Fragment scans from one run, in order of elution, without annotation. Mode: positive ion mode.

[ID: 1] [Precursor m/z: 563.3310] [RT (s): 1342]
m/z, intensità
155.1420, 67
207.0631, 23
221.0827, 74
313.1810, 99
314.1728, 22
331.1900, 100
373.2015, 66
391.2065, 47
485.3315, 52
486.3210, 29

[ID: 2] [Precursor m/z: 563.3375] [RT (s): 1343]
m/z, intensità
155.1437, 48
221.0810, 66
313.1809, 100
314.1826, 21
331.1916, 65
373.2035, 62
374.2152, 15
391.2091, 23
485.3295, 41
486.3287, 18

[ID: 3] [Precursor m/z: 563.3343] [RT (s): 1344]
m/z, intensità
155.1441, 38
221.0797, 93
313.1790, 99
314.1848, 26
331.1895, 100
332.1964, 17
373.2014, 81
374.2043, 17
391.2105, 37
485.3249, 53

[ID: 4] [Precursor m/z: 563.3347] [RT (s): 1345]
m/z, intensità
155.1434, 38
221.0815, 83
313.1781, 100
314.1800, 21
331.1886, 73
332.1917, 21
373.1989, 58
374.2041, 21
391.2097, 31
485.3216, 37

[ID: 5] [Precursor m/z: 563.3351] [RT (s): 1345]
m/z, intensità
155.1420, 43
207.0640, 22
221.0793, 80
313.1789, 100
314.1812, 19
331.1888, 86
332.1915, 19
373.2002, 86
391.2087, 25
485.3222, 42

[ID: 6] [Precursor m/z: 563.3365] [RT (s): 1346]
m/z, intensità
155.1437, 40
207.0636, 16
221.0809, 85
257.1173, 16
313.1796, 100
331.1893, 80
332.1948, 16
373.2009, 74
391.2077, 34
485.3237, 42

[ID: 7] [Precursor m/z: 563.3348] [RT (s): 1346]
m/z, intensità
155.1423, 38
221.0805, 73
313.1797, 100
314.1879, 18
331.1881, 72
332.1938, 16
373.1966, 65
391.2085, 30
485.3253, 42
486.3253, 16

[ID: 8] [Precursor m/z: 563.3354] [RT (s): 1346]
m/z, intensità
155.1437, 36
221.0790, 89
313.1791, 100
314.1808, 21
331.1885, 89
332.1912, 17
373.1981, 77
391.2080, 41
485.3217, 45
486.3352, 17

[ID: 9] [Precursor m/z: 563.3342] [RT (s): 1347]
m/z, intensità
155.1418, 41
221.0820, 82
313.1787, 100
314.1805, 33
331.1908, 95
332.1959, 21
373.1992, 71
374.2018, 21
391.2087, 25
485.3287, 45

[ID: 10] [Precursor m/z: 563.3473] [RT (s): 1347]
m/z, intensità
155.1421, 38
221.0804, 61
313.1781, 100
331.1891, 78
332.1942, 18
373.1989, 61
374.2029, 18
391.2114, 28
485.3241, 49
486.3283, 17

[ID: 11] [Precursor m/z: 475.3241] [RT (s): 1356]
m/z, intensità
67.0556, 9
155.1413, 9
173.1523, 19
193.0840, 56
219.0957, 8
301.1869, 14
302.1883, 9
303.1968, 100
304.1966, 22
473.3250, 25

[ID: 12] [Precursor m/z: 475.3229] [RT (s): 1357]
m/z, intensità
85.1059, 10
155.1404, 13
173.1511, 13
193.0877, 43
194.0892, 8
301.1730, 13
302.1916, 12
303.1964, 100
304.1970, 20
473.3218, 17

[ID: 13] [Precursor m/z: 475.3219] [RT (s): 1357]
m/z, intensità
109.1014, 9
173.1572, 13
193.0844, 56
217.0861, 7
231.0987, 10
301.1813, 16
302.1793, 7
303.1924, 100
304.1984, 17
473.3277, 17

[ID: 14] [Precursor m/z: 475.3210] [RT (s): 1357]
m/z, intensità
109.1024, 9
155.1461, 7
173.1550, 11
193.0858, 39
217.0838, 9
285.1909, 7
301.1785, 14
303.1940, 100
304.1995, 19
473.3361, 16

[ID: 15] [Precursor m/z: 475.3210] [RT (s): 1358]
m/z, intensità
109.1009, 7
155.1457, 6
173.1527, 13
193.0858, 33
231.0992, 4
301.1787, 11
302.1866, 8
303.1943, 100
304.1962, 22
473.3273, 9

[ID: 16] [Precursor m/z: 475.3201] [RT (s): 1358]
m/z, intensità
155.1465, 6
173.1528, 13
193.0849, 35
194.0898, 7
301.1816, 10
302.1822, 5
303.1950, 100
304.1985, 18
473.3201, 13
475.3193, 5

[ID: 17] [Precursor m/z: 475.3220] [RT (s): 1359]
m/z, intensità
109.1021, 9
155.1421, 7
173.1520, 15
193.0853, 40
194.0870, 6
231.1026, 7
301.1772, 14
303.1962, 100
304.1991, 27
473.3337, 14

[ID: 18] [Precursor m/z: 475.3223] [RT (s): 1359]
m/z, intensità
109.0998, 9
155.1424, 7
173.1539, 12
193.0861, 35
194.0933, 6
301.1772, 10
302.1820, 6
303.1960, 100
304.2000, 20
473.3309, 9

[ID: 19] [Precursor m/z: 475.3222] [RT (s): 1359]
m/z, intensità
109.1012, 8
155.1428, 6
173.1492, 14
193.0847, 36
194.0875, 8
301.1822, 11
302.1809, 8
303.1954, 100
304.1989, 17
473.3243, 6

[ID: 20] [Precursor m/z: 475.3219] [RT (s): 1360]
m/z, intensità
109.0998, 12
155.1423, 7
173.1528, 16
193.0846, 38
301.1822, 12
302.1866, 6
303.1945, 100
304.2018, 18
473.3235, 10
475.3247, 5

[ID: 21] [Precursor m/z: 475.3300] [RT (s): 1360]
m/z, intensità
95.0822, 6
109.1010, 10
155.1443, 7
173.1519, 14
193.0854, 37
285.1812, 6
301.1814, 11
303.1956, 100
304.1950, 23
473.3180, 11

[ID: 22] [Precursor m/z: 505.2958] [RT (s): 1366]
m/z, intensità
123.1158, 5
159.1373, 6
237.0711, 4
329.1740, 9
331.2502, 3
347.1841, 10
486.2942, 6
487.3062, 100
488.3104, 24
489.3188, 9

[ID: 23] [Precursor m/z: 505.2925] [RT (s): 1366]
m/z, intensità
303.1982, 8
327.1890, 4
329.1766, 15
331.1932, 4
347.1832, 9
349.1971, 4
486.2788, 3
487.3061, 100
488.3103, 35
489.3390, 6

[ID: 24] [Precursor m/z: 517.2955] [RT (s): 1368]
m/z, intensità
151.1119, 11
303.1964, 18
304.1986, 10
329.1743, 27
330.1749, 8
347.1741, 10
499.3095, 100
499.4688, 11
500.3041, 33
501.3153, 9

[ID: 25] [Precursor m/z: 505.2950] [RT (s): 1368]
m/z, intensità
233.1139, 3
237.0761, 6
303.1976, 4
304.2411, 3
329.1694, 10
347.1828, 12
486.2960, 3
487.3042, 100
488.3073, 31
489.3124, 7

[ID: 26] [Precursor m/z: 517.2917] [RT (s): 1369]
m/z, intensità
171.1366, 8
219.0769, 9
303.1970, 25
304.2649, 7
329.1795, 21
331.1881, 12
347.1832, 15
481.2833, 9
499.3028, 100
500.3150, 33

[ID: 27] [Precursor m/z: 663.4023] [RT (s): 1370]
m/z, intensità
391.3014, 13
567.3215, 22
568.3298, 17
603.3937, 100
604.4065, 52
605.4470, 15

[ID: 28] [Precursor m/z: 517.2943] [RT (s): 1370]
m/z, intensità
151.1099, 11
237.0672, 8
303.1945, 40
304.1995, 15
329.1799, 30
330.1859, 10
331.1803, 10
347.1819, 14
499.3040, 100
500.3065, 31

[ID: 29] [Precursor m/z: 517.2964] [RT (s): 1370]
m/z, intensità
151.1072, 9
197.1174, 10
237.0653, 9
303.1939, 18
303.2424, 8
329.1678, 17
330.1741, 10
347.1960, 11
499.3011, 100
500.3253, 18

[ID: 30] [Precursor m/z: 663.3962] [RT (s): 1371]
m/z, intensità
209.1798, 17
211.1640, 20
507.3093, 27
567.3237, 23
567.3802, 17
603.4006, 100
604.4031, 40
629.4462, 15

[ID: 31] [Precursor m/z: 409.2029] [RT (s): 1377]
m/z, intensità
203.0713, 83
207.0662, 24
217.0815, 16
221.0808, 83
257.1191, 20
287.2019, 17
313.1775, 100
314.1779, 25
331.1931, 95
332.1862, 18

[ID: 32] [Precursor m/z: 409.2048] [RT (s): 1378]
m/z, intensità
203.0697, 68
204.0749, 16
207.0643, 16
217.0873, 15
221.0809, 100
313.1824, 78
314.1786, 20
331.1906, 72
331.2437, 20
332.1953, 22

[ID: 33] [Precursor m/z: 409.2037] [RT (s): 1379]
m/z, intensità
203.0669, 63
204.0748, 18
221.0789, 76
231.0956, 18
243.1009, 19
257.1225, 18
313.1767, 100
314.1793, 19
331.1914, 95
332.1967, 26

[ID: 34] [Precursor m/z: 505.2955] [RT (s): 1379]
m/z, intensità
159.1411, 6
239.1704, 6
329.1667, 12
347.2157, 9
347.2950, 5
487.3076, 100
488.3044, 43
488.3598, 17
489.2986, 5
489.3741, 7

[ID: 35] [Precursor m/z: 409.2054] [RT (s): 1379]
m/z, intensità
203.0714, 57
207.0610, 18
221.0810, 94
229.0844, 18
257.1101, 14
313.1788, 92
314.1829, 21
331.1887, 100
332.1921, 25
332.2336, 15

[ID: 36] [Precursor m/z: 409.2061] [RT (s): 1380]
m/z, intensità
189.0524, 10
203.0737, 60
207.0701, 18
221.0814, 100
243.1101, 11
257.1152, 19
313.1780, 95
314.1826, 21
331.1869, 88
332.1874, 18

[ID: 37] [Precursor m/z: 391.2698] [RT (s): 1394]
m/z, intensità
107.0931, 5
145.0298, 9
145.0789, 5
177.0548, 62
178.0548, 11
195.0541, 6
302.1782, 5
376.2611, 100
377.2716, 11
389.6581, 5

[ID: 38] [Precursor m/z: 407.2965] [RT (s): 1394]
m/z, intensità
93.0734, 8
107.0847, 25
119.0848, 11
133.1001, 20
135.1163, 23
136.1168, 7
161.0939, 29
179.1076, 100
313.1980, 12
331.1926, 7

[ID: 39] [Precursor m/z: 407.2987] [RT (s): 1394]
m/z, intensità
107.0889, 14
121.0636, 12
133.0997, 20
135.1142, 18
161.0973, 29
179.1051, 100
180.1087, 19
197.1191, 9
229.2113, 7
313.1743, 7

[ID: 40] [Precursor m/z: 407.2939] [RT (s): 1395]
m/z, intensità
93.0699, 9
107.0831, 23
121.0641, 9
123.1183, 6
133.1023, 20
135.1208, 11
161.0953, 19
179.1055, 100
180.1119, 12
313.1812, 10

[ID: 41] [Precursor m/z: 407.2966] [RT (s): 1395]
m/z, intensità
93.0709, 8
107.0908, 9
121.0682, 9
133.1017, 30
135.1185, 14
161.0976, 18
179.1077, 100
180.1085, 18
197.1165, 8
201.0507, 7

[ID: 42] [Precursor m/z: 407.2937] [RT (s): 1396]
m/z, intensità
93.0676, 8
107.0854, 19
121.0620, 6
133.1077, 11
135.1143, 16
161.0963, 22
162.1071, 7
179.1063, 100
180.1091, 6
313.1829, 10

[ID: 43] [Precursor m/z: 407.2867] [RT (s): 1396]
m/z, intensità
93.0746, 7
107.0894, 7
133.0976, 16
135.1192, 13
161.0965, 21
179.1069, 100
180.1114, 16
203.0724, 6
295.1625, 5
331.1865, 6

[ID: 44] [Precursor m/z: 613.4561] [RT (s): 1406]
m/z, intensità
121.0962, 49
123.1149, 51
147.1136, 40
259.2023, 64
261.2232, 65
335.2614, 100
336.2539, 49
337.2682, 41
595.4859, 73
596.4704, 47

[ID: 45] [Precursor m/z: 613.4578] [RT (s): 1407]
m/z, intensità
109.1024, 57
123.1190, 39
221.2239, 43
261.2190, 69
279.1898, 38
333.2417, 42
335.2554, 100
337.2674, 42
595.4632, 87
596.4964, 54

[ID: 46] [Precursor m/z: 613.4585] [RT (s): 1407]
m/z, intensità
93.0719, 29
199.1736, 28
261.2189, 100
333.2379, 36
335.2627, 79
336.2679, 30
337.2752, 28
338.2841, 29
595.4703, 47
596.5028, 35

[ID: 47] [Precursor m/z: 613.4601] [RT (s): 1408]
m/z, intensità
109.1031, 31
161.1300, 24
259.2087, 25
261.2213, 33
317.2370, 28
333.2411, 26
335.2574, 100
336.2679, 31
337.2702, 47
595.4651, 45

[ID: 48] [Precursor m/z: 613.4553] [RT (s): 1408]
m/z, intensità
109.1007, 29
119.0825, 26
123.1183, 24
259.2019, 34
261.2407, 32
321.2357, 31
335.2589, 100
337.2752, 47
338.2681, 28
595.4805, 43

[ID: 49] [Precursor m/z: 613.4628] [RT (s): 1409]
m/z, intensità
95.0868, 49
137.1290, 45
259.2018, 48
261.2206, 34
333.2398, 36
335.2562, 100
336.2667, 42
337.2711, 41
521.4257, 29
595.4661, 75

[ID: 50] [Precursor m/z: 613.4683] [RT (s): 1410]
m/z, intensità
109.0995, 44
135.1155, 34
259.2007, 50
261.2166, 77
333.2368, 36
335.2634, 69
336.2682, 45
337.2789, 41
595.4669, 100
596.4541, 53

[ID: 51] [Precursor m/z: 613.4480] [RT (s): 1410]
m/z, intensità
81.0673, 39
109.0975, 48
137.1284, 42
261.2278, 48
262.2229, 51
335.2618, 100
336.2592, 37
337.2748, 64
595.4963, 84
596.4752, 73

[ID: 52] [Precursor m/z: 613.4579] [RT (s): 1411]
m/z, intensità
109.1003, 55
149.1321, 24
173.1449, 29
241.1995, 28
261.2191, 31
333.2426, 40
335.2496, 100
337.2684, 25
539.4433, 23
595.4751, 36

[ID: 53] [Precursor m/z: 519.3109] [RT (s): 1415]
m/z, intensità
219.0584, 11
303.1944, 5
329.1726, 12
347.1795, 9
499.2990, 5
500.3181, 10
501.3214, 100
501.4975, 5
502.3182, 34
502.3854, 17

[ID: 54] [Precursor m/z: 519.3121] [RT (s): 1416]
m/z, intensità
110.1125, 4
303.1906, 5
329.1718, 4
347.1885, 10
500.2908, 5
501.3233, 100
501.4788, 5
502.3227, 42
502.4094, 16
503.3233, 8

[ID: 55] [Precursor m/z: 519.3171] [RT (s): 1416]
m/z, intensità
173.1563, 3
237.0676, 5
303.1976, 4
329.1696, 4
347.1865, 10
499.3255, 3
501.3192, 100
502.3299, 39
503.3253, 6
503.3965, 4

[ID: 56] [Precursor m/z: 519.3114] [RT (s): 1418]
m/z, intensità
219.0694, 4
221.0733, 3
329.1732, 14
330.1682, 3
347.1848, 5
348.1870, 4
500.2889, 3
501.3190, 100
502.3318, 40
503.3222, 7

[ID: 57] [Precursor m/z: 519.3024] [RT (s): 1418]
m/z, intensità
153.1259, 3
157.0956, 3
221.0848, 4
329.1779, 12
330.1776, 5
347.1903, 8
501.3190, 100
501.5037, 4
502.3196, 38
503.3373, 7

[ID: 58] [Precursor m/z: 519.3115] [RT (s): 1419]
m/z, intensità
82.0874, 4
219.0627, 7
303.2038, 4
329.1796, 15
330.1727, 5
347.1879, 11
347.2992, 5
501.3218, 100
502.3246, 28
503.3252, 7

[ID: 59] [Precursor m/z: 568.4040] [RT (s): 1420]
m/z, intensità
119.0872, 64
121.0997, 44
133.1012, 54
145.1010, 46
159.1157, 50
175.1491, 54
197.1318, 40
209.1350, 41
338.2589, 100
476.3642, 49

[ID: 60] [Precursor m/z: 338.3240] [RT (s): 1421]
m/z, intensità
69.0688, 59
71.0850, 27
81.0703, 38
83.0844, 51
85.1006, 27
95.0845, 27
97.1005, 100
100.0764, 22
111.1177, 35
114.0899, 26

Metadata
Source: Eremophila papillata
MS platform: micrOTOF-Q II
Setting: eremean
Phylogenetic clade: h14
Material: leaf extract
Project: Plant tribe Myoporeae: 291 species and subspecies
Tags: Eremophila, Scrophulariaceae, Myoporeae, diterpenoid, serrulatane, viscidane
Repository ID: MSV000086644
